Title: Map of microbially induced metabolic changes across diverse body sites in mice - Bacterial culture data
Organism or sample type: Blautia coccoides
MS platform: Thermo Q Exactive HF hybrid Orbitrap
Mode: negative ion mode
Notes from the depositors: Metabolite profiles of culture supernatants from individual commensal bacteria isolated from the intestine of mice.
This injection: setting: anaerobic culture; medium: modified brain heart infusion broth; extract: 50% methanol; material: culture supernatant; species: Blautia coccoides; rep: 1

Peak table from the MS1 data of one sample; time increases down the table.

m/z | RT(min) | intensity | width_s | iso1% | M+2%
100.926 | 8.37 | 3.6e4 | 8 | - | -
628.307 | 8.37 | 2.9e4 | 5 | 33 | -
573.250 | 8.37 | 2.6e4 | 3 | - | -
572.266 | 8.37 | 1.8e4 | 3 | - | -
174.088 | 8.38 | 7.5e4 | 3 | - | -
131.082 | 8.38 | 3.9e4 | 2 | - | -
157.011 | 8.38 | 2.3e4 | 6 | - | -
460.203 | 8.38 | 1.7e4 | 4 | - | -
547.224 | 8.38 | 1.7e4 | 4 | - | -
131.046 | 8.39 | 7.5e4 | 3 | - | -
243.059 | 8.39 | 6.4e4 | 3 | - | -
232.093 | 8.39 | 5.3e4 | 2 | - | -
323.027 | 8.39 | 4.2e4 | 4 | - | -
385.255 | 8.39 | 3.3e4 | 3 | - | -
306.093 | 8.39 | 2.8e4 | 8 | 12 | -
145.098 | 8.39 | 2.6e4 | 2 | - | -
100.914 | 8.39 | 1.8e4 | 23 | - | -
288.119 | 8.39 | 1.7e4 | 4 | - | -
478.677 | 8.39 | 1.5e4 | 2 | - | -
463.266 | 8.39 | 1.5e4 | 4 | - | -
335.132 | 8.39 | 1.3e4 | 3 | - | -
157.967 | 8.39 | 1.2e4 | 15 | - | -
284.135 | 8.41 | 8.4e4 | 3 | - | -
566.749 | 8.41 | 4.2e4 | 3 | 44 | -
660.309 | 8.41 | 4.1e4 | 4 | 32 | -
346.054 | 8.41 | 3.3e4 | 4 | - | -
519.240 | 8.41 | 1.0e4 | 8 | - | -
586.282 | 8.42 | 6.0e4 | 4 | 23 | -
461.187 | 8.42 | 5.6e4 | 3 | 16 | -
318.129 | 8.42 | 2.5e4 | 4 | - | -
172.946 | 8.42 | 2.4e4 | 18 | - | -
389.221 | 8.42 | 1.7e4 | 3 | - | -
100.952 | 8.42 | 1.7e4 | 23 | - | -
429.197 | 8.42 | 1.5e4 | 5 | - | -
115.943 | 8.42 | 1.5e4 | 23 | - | -
113.007 | 8.42 | 1.4e4 | 10 | - | -
391.233 | 8.42 | 1.4e4 | 3 | - | -
360.140 | 8.42 | 1.2e4 | 3 | - | -
529.260 | 8.42 | 1.1e4 | 3 | - | -
550.213 | 8.43 | 9.6e4 | 4 | 27 | -
332.145 | 8.43 | 6.7e4 | 3 | - | -
630.305 | 8.43 | 4.1e4 | 3 | - | -
276.119 | 8.43 | 3.3e4 | 5 | 10 | -
511.323 | 8.43 | 3.0e4 | 4 | - | -
171.006 | 8.43 | 2.9e4 | 4 | - | -
117.924 | 8.43 | 1.8e4 | 16 | - | -
274.103 | 8.43 | 1.5e4 | 2 | - | -
136.862 | 8.43 | 1.3e4 | 7 | - | -
421.244 | 8.43 | 1.2e4 | 3 | - | -
357.249 | 8.44 | 1.0e5 | 5 | 17 | -
403.182 | 8.44 | 5.9e4 | 3 | 16 | -
210.087 | 8.44 | 3.1e4 | 3 | - | -
676.303 | 8.44 | 2.2e4 | 3 | - | -
594.250 | 8.44 | 1.8e4 | 11 | 33 | -
358.172 | 8.44 | 1.2e4 | 5 | - | -
301.129 | 8.44 | 1.0e4 | 2 | - | -
464.122 | 8.46 | 6.8e4 | 2 | - | -
203.066 | 8.46 | 5.9e4 | 5 | - | -
260.088 | 8.46 | 5.7e4 | 3 | - | -
432.184 | 8.46 | 5.4e4 | 2 | - | -
202.082 | 8.46 | 4.7e4 | 3 | - | -
365.195 | 8.46 | 3.8e4 | 2 | - | -
722.298 | 8.46 | 3.5e4 | 2 | - | -
435.234 | 8.46 | 3.1e4 | 4 | - | -
488.198 | 8.46 | 1.7e4 | 8 | - | -
419.177 | 8.46 | 1.3e4 | 5 | - | -
246.108 | 8.47 | 5.7e4 | 6 | 9 | -
304.114 | 8.47 | 1.8e4 | 5 | - | -
306.075 | 8.47 | 1.7e4 | 3 | - | -
454.302 | 8.47 | 1.1e4 | 4 | - | -
414.270 | 8.47 | 1.0e4 | 5 | - | -
487.214 | 8.48 | 4.7e4 | 3 | - | -
100.926 | 8.48 | 3.7e4 | 13 | - | -
460.203 | 8.48 | 3.1e4 | 3 | - | -
346.124 | 8.48 | 2.8e4 | 3 | - | -
526.250 | 8.48 | 1.7e4 | 4 | 22 | -
115.897 | 8.48 | 1.5e4 | 24 | - | -
306.129 | 8.48 | 1.2e4 | 4 | - | -
465.245 | 8.48 | 1.2e4 | 2 | - | -
253.129 | 8.49 | 7.3e4 | 5 | - | -
704.327 | 8.49 | 7.1e4 | 2 | - | -
414.198 | 8.49 | 5.7e4 | 3 | - | -
547.224 | 8.49 | 4.8e4 | 3 | - | -
320.171 | 8.49 | 2.8e4 | 3 | - | -
357.176 | 8.49 | 2.5e4 | 4 | - | -
357.224 | 8.49 | 2.4e4 | 5 | - | -
544.224 | 8.49 | 2.1e4 | 3 | - | -
275.087 | 8.49 | 1.8e4 | 3 | - | -
367.070 | 8.49 | 1.1e4 | 3 | - | -
355.233 | 8.49 | 1.0e4 | 5 | - | -
271.129 | 8.49 | 1.0e4 | 4 | - | -
219.061 | 8.51 | 7.9e4 | 3 | - | -
311.036 | 8.51 | 7.5e4 | 4 | - | -
292.165 | 8.51 | 7.0e4 | 3 | - | -
373.207 | 8.51 | 6.2e4 | 3 | 19 | -
368.192 | 8.51 | 6.1e4 | 4 | - | -
358.106 | 8.51 | 5.5e4 | 2 | - | -
324.166 | 8.51 | 5.4e4 | 7 | - | -
352.197 | 8.51 | 3.9e4 | 4 | - | -
343.208 | 8.51 | 2.6e4 | 5 | - | -
262.103 | 8.51 | 2.4e4 | 3 | - | -
119.924 | 8.51 | 1.9e4 | 16 | - | -
341.145 | 8.51 | 1.8e4 | 4 | - | -
273.119 | 8.51 | 1.7e4 | 3 | - | -
587.266 | 8.51 | 1.6e4 | 4 | - | -
175.957 | 8.51 | 1.3e4 | 16 | - | -
543.240 | 8.51 | 1.2e4 | 3 | - | -
691.232 | 8.51 | 1.1e4 | 4 | - | -
88.040 | 8.52 | 8.8e4 | 5 | - | -
259.103 | 8.52 | 7.0e4 | 3 | - | -
329.218 | 8.52 | 6.0e4 | 5 | 14 | -
343.233 | 8.52 | 4.1e4 | 3 | - | -
188.067 | 8.52 | 2.8e4 | 3 | - | -
200.017 | 8.52 | 1.4e4 | 4 | - | -
115.003 | 8.52 | 1.1e4 | 5 | - | -
396.187 | 8.53 | 4.1e4 | 3 | - | -
218.077 | 8.53 | 2.9e4 | 3 | - | -
429.197 | 8.53 | 2.6e4 | 3 | - | -
433.156 | 8.53 | 2.4e4 | 3 | - | -
292.114 | 8.53 | 2.1e4 | 3 | - | -
257.124 | 8.55 | 8.3e4 | 5 | 8 | 5
559.234 | 8.55 | 6.3e4 | 3 | 22 | -
117.928 | 8.55 | 6.0e4 | 17 | - | -
136.891 | 8.55 | 5.3e4 | 7 | - | -
346.054 | 8.55 | 5.0e4 | 4 | - | -
290.098 | 8.55 | 2.9e4 | 5 | - | -
238.993 | 8.55 | 2.9e4 | 4 | - | -
135.894 | 8.55 | 1.9e4 | 7 | - | -
453.208 | 8.55 | 1.8e4 | 3 | - | -
298.151 | 8.55 | 1.8e4 | 3 | - | -
387.234 | 8.55 | 1.7e4 | 3 | - | -
78.959 | 8.56 | 3.6e4 | 5 | - | -
171.910 | 8.56 | 2.4e4 | 5 | - | -
415.229 | 8.56 | 2.3e4 | 4 | - | -
236.022 | 8.56 | 2.2e4 | 4 | - | -
543.687 | 8.56 | 2.2e4 | 6 | 48 | -
549.277 | 8.56 | 1.4e4 | 4 | - | -
337.124 | 8.56 | 1.2e4 | 4 | - | -
430.229 | 8.56 | 1.2e4 | 8 | - | -
472.275 | 8.56 | 1.1e4 | 4 | - | -
136.862 | 8.56 | 1.1e4 | 5 | - | -
497.307 | 8.56 | 1.0e4 | 3 | - | -
575.229 | 8.57 | 9.7e4 | 3 | - | -
371.155 | 8.57 | 9.3e4 | 3 | - | -
272.171 | 8.57 | 8.3e4 | 4 | - | -
359.228 | 8.57 | 7.6e4 | 4 | 17 | -
423.161 | 8.57 | 4.7e4 | 3 | 36 | -
420.233 | 8.57 | 4.5e4 | 5 | 17 | -
310.151 | 8.57 | 3.9e4 | 2 | - | -
688.349 | 8.57 | 3.5e4 | 2 | 30 | -
233.077 | 8.57 | 3.0e4 | 4 | - | -
215.066 | 8.57 | 1.9e4 | 4 | - | -
281.026 | 8.57 | 1.3e4 | 3 | - | -
201.124 | 8.57 | 1.2e4 | 10 | - | -
114.949 | 8.58 | 4.9e4 | 5 | - | -
257.065 | 8.58 | 4.4e4 | 2 | - | -
333.140 | 8.58 | 3.1e4 | 3 | - | -
200.934 | 8.58 | 2.4e4 | 10 | - | -
373.219 | 8.58 | 2.1e4 | 5 | - | -
451.229 | 8.58 | 2.0e4 | 4 | - | -
698.309 | 8.58 | 1.7e4 | 4 | - | -
381.187 | 8.58 | 1.2e4 | 5 | - | -
309.078 | 8.58 | 1.1e4 | 2 | - | -
83.931 | 8.58 | 1.0e4 | 26 | - | -
203.928 | 8.59 | 5.0e4 | 10 | 13 | -
261.071 | 8.59 | 2.8e4 | 4 | - | -
159.938 | 8.59 | 1.8e4 | 10 | - | -
400.229 | 8.59 | 1.5e4 | 5 | - | -
289.114 | 8.59 | 1.4e4 | 5 | - | -
606.279 | 8.59 | 1.2e4 | 4 | 39 | -
711.402 | 8.59 | 1.1e4 | 3 | - | -
301.187 | 8.61 | 7.9e4 | 4 | 12 | -
644.306 | 8.61 | 7.2e4 | 3 | - | -
374.130 | 8.61 | 5.7e4 | 2 | - | -
372.224 | 8.61 | 4.9e4 | 4 | 15 | -
308.160 | 8.61 | 3.1e4 | 4 | - | -
502.250 | 8.61 | 2.0e4 | 4 | - | -
358.208 | 8.61 | 1.4e4 | 5 | - | -
425.214 | 8.61 | 1.1e4 | 4 | - | -
347.119 | 8.61 | 1.0e4 | 5 | - | -
488.198 | 8.62 | 8.6e4 | 3 | 21 | -
386.239 | 8.62 | 7.0e4 | 3 | 18 | -
161.045 | 8.62 | 6.6e4 | 5 | - | -
154.062 | 8.62 | 6.2e4 | 5 | - | -
333.058 | 8.62 | 4.8e4 | 3 | - | -
359.192 | 8.62 | 4.4e4 | 3 | - | -
306.093 | 8.62 | 3.8e4 | 5 | - | -
228.020 | 8.62 | 3.7e4 | 2 | - | -
258.181 | 8.62 | 3.1e4 | 3 | - | -
207.050 | 8.62 | 2.7e4 | 6 | - | -
335.156 | 8.62 | 2.6e4 | 4 | - | -
340.161 | 8.62 | 2.1e4 | 4 | - | -
416.250 | 8.62 | 1.9e4 | 4 | 25 | -
291.027 | 8.62 | 1.7e4 | 2 | - | -
341.218 | 8.62 | 1.4e4 | 3 | - | -
267.010 | 8.62 | 1.2e4 | 4 | - | -
429.245 | 8.62 | 1.2e4 | 3 | - | -
328.161 | 8.62 | 1.1e4 | 5 | - | -
406.218 | 8.63 | 7.2e4 | 3 | 18 | -
373.208 | 8.63 | 6.3e4 | 4 | - | -
317.145 | 8.63 | 5.2e4 | 4 | - | -
462.182 | 8.63 | 4.7e4 | 3 | - | -
224.067 | 8.63 | 3.1e4 | 3 | - | -
404.140 | 8.63 | 2.8e4 | 3 | - | -
389.130 | 8.63 | 2.6e4 | 3 | - | -
90.027 | 8.63 | 2.5e4 | 96 | - | -
133.050 | 8.63 | 2.2e4 | 4 | - | -
84.009 | 8.63 | 2.1e4 | 4 | - | -
147.066 | 8.63 | 2.0e4 | 5 | - | -
402.234 | 8.63 | 1.9e4 | 4 | - | -
500.282 | 8.63 | 1.9e4 | 4 | - | -
270.156 | 8.63 | 1.7e4 | 4 | - | -
444.172 | 8.63 | 1.5e4 | 3 | - | -
473.271 | 8.63 | 1.5e4 | 4 | - | -
247.129 | 8.63 | 1.0e4 | 3 | - | -
322.043 | 8.64 | 8.6e4 | 4 | 8 | -
532.235 | 8.64 | 2.6e4 | 3 | - | -
171.040 | 8.64 | 2.4e4 | 3 | - | -
326.145 | 8.64 | 2.0e4 | 2 | - | -
444.244 | 8.64 | 1.5e4 | 9 | - | -
704.235 | 8.64 | 1.0e4 | 3 | - | -
100.926 | 8.66 | 4.7e4 | 5 | - | -
313.187 | 8.66 | 1.6e4 | 5 | - | -
175.957 | 8.66 | 1.5e4 | 3 | - | -
169.952 | 8.66 | 1.1e4 | 28 | - | -
201.051 | 8.66 | 1.1e4 | 3 | - | -
549.214 | 8.67 | 4.3e4 | 2 | - | -
211.083 | 8.67 | 4.0e4 | 3 | - | -
268.104 | 8.67 | 3.7e4 | 2 | - | -
283.103 | 8.67 | 3.6e4 | 2 | - | -
274.151 | 8.67 | 2.1e4 | 3 | - | -
300.048 | 8.67 | 2.0e4 | 4 | - | -
446.260 | 8.67 | 2.0e4 | 2 | - | -
260.088 | 8.67 | 1.8e4 | 3 | - | -
259.021 | 8.67 | 1.7e4 | 4 | - | -
287.171 | 8.67 | 1.2e4 | 5 | - | -
219.061 | 8.67 | 1.1e4 | 3 | - | -
312.130 | 8.67 | 1.1e4 | 4 | - | -
282.119 | 8.68 | 7.1e4 | 3 | - | -
362.049 | 8.68 | 6.7e4 | 5 | 10 | -
469.276 | 8.68 | 5.7e4 | 5 | 20 | -
145.931 | 8.68 | 5.2e4 | 10 | - | -
244.140 | 8.68 | 3.4e4 | 3 | - | -
260.124 | 8.68 | 2.2e4 | 3 | - | -
487.208 | 8.68 | 2.2e4 | 3 | 40 | -
455.260 | 8.68 | 1.5e4 | 2 | - | -
260.135 | 8.68 | 1.5e4 | 5 | - | -
443.630 | 8.68 | 1.3e4 | 5 | - | -
317.182 | 8.68 | 1.2e4 | 5 | - | -
245.124 | 8.69 | 1.0e5 | 3 | - | -
232.129 | 8.69 | 8.4e4 | 4 | - | -
102.932 | 8.69 | 8.3e4 | 23 | - | -
117.919 | 8.69 | 7.0e4 | 7 | - | -
129.936 | 8.69 | 6.0e4 | 5 | - | -
114.988 | 8.69 | 4.8e4 | 3 | - | -
226.965 | 8.69 | 3.9e4 | 3 | - | -
128.928 | 8.69 | 3.5e4 | 10 | - | -
174.926 | 8.69 | 2.4e4 | 5 | - | -
460.222 | 8.69 | 1.9e4 | 3 | - | -
84.938 | 8.69 | 1.8e4 | 10 | - | -
118.926 | 8.69 | 1.7e4 | 17 | - | -
160.935 | 8.69 | 1.7e4 | 4 | - | -
102.988 | 8.69 | 1.6e4 | 3 | - | -
174.933 | 8.69 | 1.5e4 | 10 | - | -
177.902 | 8.69 | 1.1e4 | 4 | - | -
202.957 | 8.69 | 1.0e4 | 7 | - | -
119.907 | 8.69 | 1.0e4 | 3 | - | -
142.928 | 8.71 | 7.7e4 | 6 | - | -
117.928 | 8.71 | 7.6e4 | 8 | - | -
217.118 | 8.71 | 2.1e4 | 4 | - | -
97.931 | 8.71 | 2.1e4 | 10 | - | -
157.967 | 8.71 | 1.6e4 | 7 | - | -
163.897 | 8.71 | 1.5e4 | 4 | - | -
157.900 | 8.71 | 1.0e4 | 6 | - | -
302.146 | 8.72 | 2.3e4 | 3 | - | -
361.171 | 8.72 | 2.1e4 | 3 | - | -
345.176 | 8.72 | 1.7e4 | 5 | - | -
301.162 | 8.73 | 8.0e4 | 4 | - | -
273.156 | 8.73 | 5.5e4 | 3 | - | -
331.161 | 8.73 | 5.2e4 | 3 | - | -
540.169 | 8.73 | 1.1e4 | 4 | - | -
228.063 | 8.74 | 2.2e4 | 4 | - | -
621.198 | 8.74 | 2.2e4 | 3 | - | -
492.292 | 8.74 | 1.3e4 | 6 | - | -
210.949 | 8.74 | 1.3e4 | 3 | - | -
136.862 | 8.74 | 1.2e4 | 7 | - | -
414.282 | 8.74 | 1.0e4 | 4 | - | -
229.936 | 8.76 | 7.6e4 | 4 | - | -
347.156 | 8.76 | 6.1e4 | 3 | - | -
198.892 | 8.76 | 5.9e4 | 4 | - | -
226.829 | 8.76 | 4.6e4 | 4 | - | -
296.819 | 8.76 | 4.2e4 | 2 | - | -
203.103 | 8.76 | 4.0e4 | 2 | - | -
243.930 | 8.76 | 3.9e4 | 3 | - | -
188.941 | 8.76 | 3.9e4 | 4 | - | -
395.239 | 8.76 | 2.8e4 | 3 | - | -
241.891 | 8.76 | 2.5e4 | 6 | - | -
504.145 | 8.76 | 2.5e4 | 5 | 18 | -
180.930 | 8.76 | 2.5e4 | 6 | - | -
237.896 | 8.76 | 2.0e4 | 3 | - | -
117.019 | 8.76 | 1.9e4 | 11 | - | -
185.946 | 8.76 | 1.8e4 | 4 | - | -
224.881 | 8.76 | 1.8e4 | 3 | - | -
314.904 | 8.76 | 1.5e4 | 3 | - | -
251.876 | 8.76 | 1.5e4 | 3 | - | -
186.933 | 8.76 | 1.5e4 | 4 | - | -
386.276 | 8.76 | 1.5e4 | 3 | - | -
227.936 | 8.76 | 1.2e4 | 2 | - | -
362.874 | 8.76 | 1.2e4 | 5 | - | -
486.160 | 8.76 | 1.1e4 | 3 | - | -
157.931 | 8.76 | 1.1e4 | 4 | - | -
180.899 | 8.76 | 1.0e4 | 3 | - | -
88.988 | 8.77 | 6.5e4 | 5 | - | -
292.922 | 8.77 | 5.4e4 | 3 | - | -
216.927 | 8.77 | 5.3e4 | 5 | - | -
116.035 | 8.77 | 2.7e4 | 144 | - | -
80.963 | 8.77 | 2.3e4 | 4 | - | -
260.124 | 8.77 | 2.1e4 | 4 | - | -
382.075 | 8.77 | 1.7e4 | 5 | - | -
133.014 | 8.77 | 1.5e4 | 6 | - | -
179.884 | 8.77 | 1.4e4 | 3 | - | -
198.894 | 8.77 | 1.3e4 | 6 | - | -
132.946 | 8.77 | 1.2e4 | 6 | - | -
186.964 | 8.77 | 1.2e4 | 3 | - | -
119.976 | 8.77 | 1.1e4 | 6 | - | -
195.886 | 8.77 | 1.0e4 | 3 | - | -
390.869 | 8.77 | 1.0e4 | 4 | - | -
208.916 | 8.78 | 8.5e4 | 5 | - | -
165.019 | 8.78 | 7.7e4 | 9 | 9 | -
278.898 | 8.78 | 5.3e4 | 4 | - | -
216.853 | 8.78 | 4.8e4 | 5 | - | -
87.008 | 8.78 | 4.3e4 | 44 | - | -
149.045 | 8.78 | 2.1e4 | 6 | - | -
129.019 | 8.78 | 1.9e4 | 7 | - | -
402.198 | 8.78 | 1.7e4 | 3 | - | -
84.009 | 8.78 | 1.5e4 | 11 | - | -
248.908 | 8.78 | 1.4e4 | 6 | - | -
260.887 | 8.78 | 1.3e4 | 3 | - | -
61.988 | 8.79 | 9.1e4 | 8 | - | -
178.948 | 8.79 | 7.3e4 | 7 | - | -
251.912 | 8.79 | 6.8e4 | 6 | - | -
296.064 | 8.79 | 5.1e4 | 9 | - | -
304.913 | 8.79 | 3.9e4 | 5 | - | -
207.050 | 8.79 | 2.6e4 | 10 | - | -
215.066 | 8.79 | 2.4e4 | 8 | - | -
515.318 | 8.79 | 2.2e4 | 3 | - | -
531.192 | 8.79 | 2.2e4 | 6 | 25 | -
164.926 | 8.79 | 2.1e4 | 5 | - | -
403.134 | 8.79 | 2.0e4 | 6 | - | -
550.189 | 8.79 | 1.9e4 | 3 | - | -
177.040 | 8.79 | 1.3e4 | 6 | - | -
288.108 | 8.79 | 1.2e4 | 9 | - | -
118.966 | 8.79 | 1.0e4 | 7 | - | -
180.921 | 8.79 | 1.0e4 | 5 | - | -
117.928 | 8.80 | 9.5e4 | 41 | - | -
275.124 | 8.80 | 6.9e4 | 3 | - | -
114.934 | 8.80 | 4.3e4 | 59 | - | -
96.952 | 8.80 | 4.0e4 | 4 | - | -
96.987 | 8.80 | 3.7e4 | 5 | - | -
242.942 | 8.80 | 3.7e4 | 8 | - | -
121.029 | 8.80 | 1.8e4 | 10 | - | -
298.061 | 8.80 | 1.7e4 | 8 | - | -
78.946 | 8.80 | 1.4e4 | 5 | - | -
503.209 | 8.80 | 1.4e4 | 3 | - | -
372.260 | 8.80 | 1.1e4 | 2 | - | -
161.045 | 8.81 | 5.4e4 | 10 | - | -
362.049 | 8.81 | 2.1e4 | 4 | - | -
282.156 | 8.83 | 4.7e4 | 4 | 10 | -
100.926 | 8.83 | 2.4e4 | 5 | - | -
195.905 | 8.83 | 1.5e4 | 7 | 18 | -
174.998 | 8.83 | 1.5e4 | 8 | - | -
171.910 | 8.84 | 7.4e4 | 11 | - | -
118.926 | 8.84 | 2.2e4 | 43 | - | -
301.198 | 8.84 | 2.2e4 | 2 | - | -
134.865 | 8.85 | 2.3e4 | 7 | - | -
273.192 | 8.85 | 2.3e4 | 3 | - | -
100.914 | 8.85 | 1.5e4 | 7 | - | -
398.250 | 8.85 | 1.3e4 | 3 | - | -
146.927 | 8.86 | 1.0e4 | 5 | - | -
229.951 | 8.88 | 1.2e4 | 24 | - | -
530.292 | 8.89 | 1.7e4 | 2 | - | -
243.967 | 8.90 | 8.9e4 | 24 | - | -
100.926 | 8.90 | 5.2e4 | 5 | - | -
188.949 | 8.90 | 2.7e4 | 17 | - | -
273.977 | 8.90 | 1.8e4 | 23 | 14 | -
245.946 | 8.92 | 1.4e4 | 51 | - | -
145.931 | 8.93 | 3.9e4 | 49 | - | -
100.914 | 8.93 | 2.0e4 | 7 | - | -
172.946 | 8.94 | 1.6e4 | 25 | - | -
569.681 | 8.94 | 1.3e4 | 5 | 49 | -
134.864 | 8.95 | 6.8e4 | 3 | - | -
134.865 | 8.95 | 4.4e4 | 3 | - | -
136.862 | 8.95 | 2.6e4 | 3 | - | -
102.948 | 8.95 | 2.2e4 | 4 | - | -
173.962 | 8.97 | 1.1e4 | 27 | - | -
578.686 | 8.98 | 3.4e4 | 5 | 55 | -
160.935 | 8.99 | 1.7e4 | 83 | - | -
244.967 | 8.99 | 1.1e4 | 19 | - | -
100.926 | 9.00 | 6.6e4 | 5 | - | -
157.967 | 9.00 | 1.7e4 | 36 | - | -
